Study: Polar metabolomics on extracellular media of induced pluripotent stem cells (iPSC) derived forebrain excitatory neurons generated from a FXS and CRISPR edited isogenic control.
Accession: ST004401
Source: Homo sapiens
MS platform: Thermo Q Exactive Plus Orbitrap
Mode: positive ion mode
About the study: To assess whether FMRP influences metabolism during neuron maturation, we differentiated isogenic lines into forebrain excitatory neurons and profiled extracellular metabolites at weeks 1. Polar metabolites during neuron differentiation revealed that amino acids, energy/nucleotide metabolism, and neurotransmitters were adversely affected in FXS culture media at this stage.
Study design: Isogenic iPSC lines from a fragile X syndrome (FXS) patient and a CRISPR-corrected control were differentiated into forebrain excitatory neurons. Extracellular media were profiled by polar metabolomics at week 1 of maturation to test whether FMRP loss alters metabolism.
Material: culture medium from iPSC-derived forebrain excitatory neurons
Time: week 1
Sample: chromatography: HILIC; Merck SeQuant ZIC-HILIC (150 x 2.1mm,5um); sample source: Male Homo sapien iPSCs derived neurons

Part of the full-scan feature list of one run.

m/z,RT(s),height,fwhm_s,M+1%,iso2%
299.044,366,1.9e5,19,-,-
139.123,366,1.6e5,46,-,-
148.097,366,1.5e5,39,-,-
148.043,366,1.4e5,20,-,-
158.154,366,1.3e5,42,-,-
803.230,366,1.1e5,10,-,-
161.092,366,1.1e5,27,-,-
540.220,366,1.0e5,9,-,-
754.236,366,9.2e4,6,-,-
137.107,366,8.8e4,26,-,-
416.185,366,7.1e4,10,-,-
234.149,366,6.5e4,26,-,-
365.185,366,5.5e4,13,-,-
249.061,368,4.5e5,14,16,-
175.087,368,2.2e5,35,-,-
494.158,368,2.0e5,10,-,-
212.106,368,1.6e5,30,-,-
367.150,368,1.4e5,16,-,-
166.053,368,9.7e4,22,-,-
155.081,368,9.6e4,33,-,-
170.118,368,9.1e4,22,-,-
105.070,368,8.1e4,36,-,-
148.116,368,7.9e4,32,-,-
389.131,368,6.9e4,6,-,-
100.040,368,6.6e4,23,-,-
167.082,368,6.4e4,25,-,-
261.121,368,5.9e4,29,-,-
163.133,368,5.6e4,35,-,-
112.076,368,5.4e4,27,-,-
121.040,369,4.6e5,9,-,-
214.099,369,2.0e5,40,-,-
223.075,369,1.9e5,37,-,-
418.112,369,1.5e5,17,-,-
88.022,369,1.3e5,56,-,-
383.217,369,9.3e4,43,-,-
119.086,369,9.0e4,37,-,-
140.047,369,8.4e4,13,-,-
170.129,369,7.4e4,27,-,-
105.074,369,7.3e4,33,-,-
255.101,369,7.2e4,26,-,-
165.139,369,6.5e4,16,-,-
183.113,369,4.7e4,22,-,-
302.121,370,4.5e5,13,17,-
157.076,370,3.1e5,27,-,-
168.150,370,1.4e5,42,-,-
203.082,370,1.3e5,33,-,-
210.134,370,9.7e4,23,-,-
97.040,370,8.6e4,36,-,-
89.071,370,7.3e4,26,-,-
91.095,370,5.3e4,20,-,-
153.066,370,5.2e4,23,-,-
116.090,370,5.1e4,17,-,-
201.160,370,4.8e4,23,-,-
86.061,372,2.7e5,50,-,-
93.045,372,1.3e5,13,-,-
237.196,372,9.3e4,39,-,-
117.066,372,8.0e4,30,-,-
160.097,372,7.8e4,25,-,-
105.066,372,5.0e4,10,-,-
145.097,373,2.0e5,46,-,-
101.108,373,1.9e5,47,-,-
206.025,373,1.6e5,39,-,-
145.076,373,1.5e5,26,-,-
251.054,373,1.1e5,25,-,-
250.093,373,1.1e5,36,-,-
184.072,373,9.9e4,16,-,-
122.081,373,8.4e4,33,-,-
217.061,373,8.0e4,23,-,-
171.092,373,7.2e4,25,-,-
139.058,373,7.2e4,7,-,-
149.071,373,6.9e4,26,-,-
165.077,373,6.8e4,22,-,-
195.113,373,5.8e4,26,-,-
185.107,373,5.7e4,17,-,-
163.087,373,4.3e4,12,-,-
110.072,375,3.8e5,29,-,-
279.159,375,1.4e5,36,-,-
168.077,375,1.2e5,35,-,-
241.154,375,1.2e5,45,-,-
169.097,375,8.8e4,46,-,-
167.093,375,8.6e4,30,-,-
177.113,375,5.9e4,22,-,-
124.076,375,5.3e4,19,-,-
235.090,375,4.3e4,9,-,-
144.982,376,4.0e5,25,-,-
124.087,376,3.9e5,30,-,-
183.092,376,3.5e5,30,-,-
123.055,376,3.0e5,47,-,-
149.023,376,3.0e5,45,-,-
190.051,376,2.9e5,30,-,-
266.074,376,2.4e5,14,-,-
122.071,376,2.0e5,35,-,-
330.061,376,1.8e5,35,-,-
137.082,376,1.6e5,32,-,-
102.092,376,1.4e5,45,-,-
244.092,376,1.1e5,16,-,-
428.149,376,1.0e5,25,-,-
283.122,376,9.1e4,19,-,-
331.059,376,8.5e4,22,-,-
222.112,376,8.1e4,10,-,-
170.092,376,7.6e4,25,-,-
226.107,376,7.5e4,23,-,-
178.086,376,6.1e4,26,-,-
98.097,376,5.5e4,30,-,-
477.162,376,5.2e4,12,-,-
138.091,376,5.2e4,19,-,-
160.060,378,3.2e5,14,-,-
202.180,378,2.2e5,45,-,-
138.066,378,1.5e5,39,-,-
207.107,378,1.3e5,29,-,-
187.108,378,1.2e5,37,-,-
198.112,378,1.1e5,43,-,-
187.116,378,1.0e5,32,-,-
405.199,378,9.7e4,22,-,-
163.112,378,9.0e4,36,-,-
161.096,378,9.0e4,33,-,-
150.103,378,7.9e4,29,-,-
179.093,378,7.6e4,30,-,-
231.098,378,6.5e4,10,-,-
157.061,378,6.4e4,14,-,-
428.275,378,6.2e4,25,-,-
193.108,378,5.9e4,30,-,-
171.055,378,5.3e4,14,-,-
423.183,378,5.0e4,13,-,-
253.121,378,4.8e4,17,-,-
710.274,378,4.2e4,9,-,-
108.056,378,3.9e4,7,-,-
176.092,379,4.0e5,19,-,-
168.138,379,2.8e5,46,-,-
329.064,379,2.1e5,36,-,-
141.066,379,1.7e5,49,-,-
139.087,379,1.6e5,29,-,-
127.123,379,1.6e5,55,-,-
121.076,379,1.5e5,45,-,-
87.056,379,1.1e5,29,-,-
151.098,379,1.1e5,27,-,-
204.066,379,8.4e4,29,-,-
261.030,379,7.4e4,27,-,-
191.081,379,6.9e4,25,-,-
416.373,379,6.3e4,9,-,-
212.033,379,5.9e4,12,-,-
158.081,379,5.6e4,23,-,-
279.093,379,4.6e4,17,-,-
276.082,379,4.5e4,10,-,-
137.984,379,4.5e4,10,-,-
277.199,381,1.8e5,39,-,-
153.102,381,1.7e5,29,-,-
101.071,381,1.6e5,27,-,-
76.076,381,1.4e5,45,-,-
117.103,381,1.4e5,33,-,-
133.076,381,1.3e5,26,-,-
220.133,381,1.1e5,35,-,-
282.119,381,1.0e5,17,-,-
125.038,381,9.9e4,27,-,-
152.071,381,6.5e4,25,-,-
174.055,381,6.0e4,9,-,-
284.197,381,5.8e4,16,-,-
283.165,381,4.7e4,13,-,-
128.954,382,3.8e5,13,-,-
162.112,382,2.9e5,14,-,-
294.599,382,2.4e5,14,-,-
141.051,382,1.0e5,26,-,-
193.118,382,8.7e4,13,-,-
124.041,382,8.0e4,30,-,-
137.071,382,6.1e4,25,-,-
165.113,382,5.1e4,16,-,-
154.123,382,4.4e4,10,-,-
113.071,384,4.2e5,33,-,-
145.134,384,3.5e5,37,-,-
109.076,384,3.0e5,39,-,-
130.123,384,2.8e5,55,-,-
199.087,384,2.1e5,32,-,-
99.056,384,1.9e5,42,-,-
173.071,384,1.8e5,30,-,-
102.128,384,1.6e5,36,-,-
85.077,384,1.5e5,47,-,-
186.124,384,1.4e5,49,-,-
125.082,384,1.4e5,47,-,-
129.066,384,1.4e5,43,-,-
216.066,384,1.3e5,27,-,-
185.071,384,1.3e5,27,-,-
114.066,384,1.2e5,43,-,-
220.040,384,1.2e5,22,-,-
166.098,384,1.2e5,22,-,-
150.077,384,1.1e5,37,-,-
215.081,384,1.1e5,26,-,-
134.071,384,1.1e5,32,-,-
148.087,384,1.0e5,36,-,-
147.055,384,9.7e4,17,-,-
114.111,384,9.3e4,29,-,-
161.071,384,9.0e4,22,-,-
146.118,384,8.3e4,19,-,-
175.144,384,7.2e4,25,-,-
110.060,384,7.1e4,37,-,-
192.102,384,6.9e4,23,-,-
245.056,384,6.3e4,27,-,-
184.108,384,6.2e4,7,-,-
169.108,384,5.5e4,17,-,-
99.067,384,4.9e4,12,-,-
144.927,384,4.7e4,17,-,-
